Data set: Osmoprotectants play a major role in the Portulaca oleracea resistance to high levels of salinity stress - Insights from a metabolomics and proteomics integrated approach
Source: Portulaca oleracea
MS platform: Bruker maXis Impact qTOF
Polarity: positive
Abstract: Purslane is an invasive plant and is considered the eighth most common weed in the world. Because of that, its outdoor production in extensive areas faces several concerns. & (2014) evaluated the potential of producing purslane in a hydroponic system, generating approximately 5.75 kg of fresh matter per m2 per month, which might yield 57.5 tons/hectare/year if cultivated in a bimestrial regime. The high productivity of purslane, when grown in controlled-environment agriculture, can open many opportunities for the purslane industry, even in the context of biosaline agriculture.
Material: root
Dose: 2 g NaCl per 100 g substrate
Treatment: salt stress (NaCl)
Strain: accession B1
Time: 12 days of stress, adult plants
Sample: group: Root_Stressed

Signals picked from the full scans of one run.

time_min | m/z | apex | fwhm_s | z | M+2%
3.27 | 801.5 | 4.0e3 | 8 | 1 | -
3.27 | 429.4 | 6.4e3 | 8 | 1 | -
3.27 | 294.9 | 3.6e3 | 13 | - | -
3.30 | 465.4 | 2.9e3 | 7 | 1 | -
3.32 | 622.0 | 3.8e3 | 27 | - | -
3.37 | 307.2 | 2.8e3 | 2 | - | -
3.42 | 585.4 | 5.6e3 | 24 | - | -
3.42 | 371.3 | 2.7e3 | 3 | - | -
3.45 | 294.9 | 2.9e3 | 3 | - | -
3.47 | 427.4 | 4.8e3 | 5 | 1 | 13
3.47 | 465.4 | 4.0e3 | 8 | - | -
3.49 | 294.9 | 3.2e3 | 4 | - | -
3.50 | 759.6 | 2.2e4 | 3 | 1 | -
3.50 | 716.5 | 9.6e3 | 9 | 1 | -
3.51 | 481.4 | 2.6e3 | 8 | - | -
3.53 | 485.3 | 2.9e3 | 121 | - | -
3.55 | 780.6 | 5.8e3 | 11 | 1 | -
3.56 | 758.6 | 7.7e4 | 5 | 1 | -
3.56 | 427.5 | 6.0e3 | 3 | 1 | -
3.56 | 329.2 | 2.6e3 | 93 | - | -
3.58 | 585.4 | 6.6e3 | 56 | - | -
3.59 | 760.6 | 1.1e4 | 11 | 1 | -
3.68 | 294.9 | 3.2e3 | 11 | - | -
3.69 | 622.0 | 3.0e3 | 4 | 1 | -
3.71 | 784.6 | 1.0e4 | 14 | 1 | 18
3.78 | 294.9 | 3.2e3 | 7 | - | -
3.83 | 323.1 | 2.6e3 | 4 | - | -
3.91 | 294.9 | 3.4e3 | 5 | - | -
3.91 | 622.0 | 4.4e3 | 26 | 1 | -
3.92 | 1222.0 | 3.7e3 | 4 | 1 | -
3.92 | 469.3 | 3.3e3 | 417 | 1 | -
3.94 | 430.4 | 4.1e3 | 9 | - | -
3.95 | 429.4 | 4.8e3 | 9 | - | -
3.95 | 371.3 | 2.8e3 | 15 | - | -
3.95 | 323.1 | 2.7e3 | 13 | - | -
3.99 | 468.3 | 3.1e3 | 8 | - | -
4.00 | 431.4 | 4.9e3 | 9 | 1 | -
4.06 | 816.6 | 2.7e3 | 8 | 1 | -
4.07 | 838.6 | 4.5e3 | 9 | 1 | -
4.09 | 294.9 | 3.5e3 | 8 | - | -
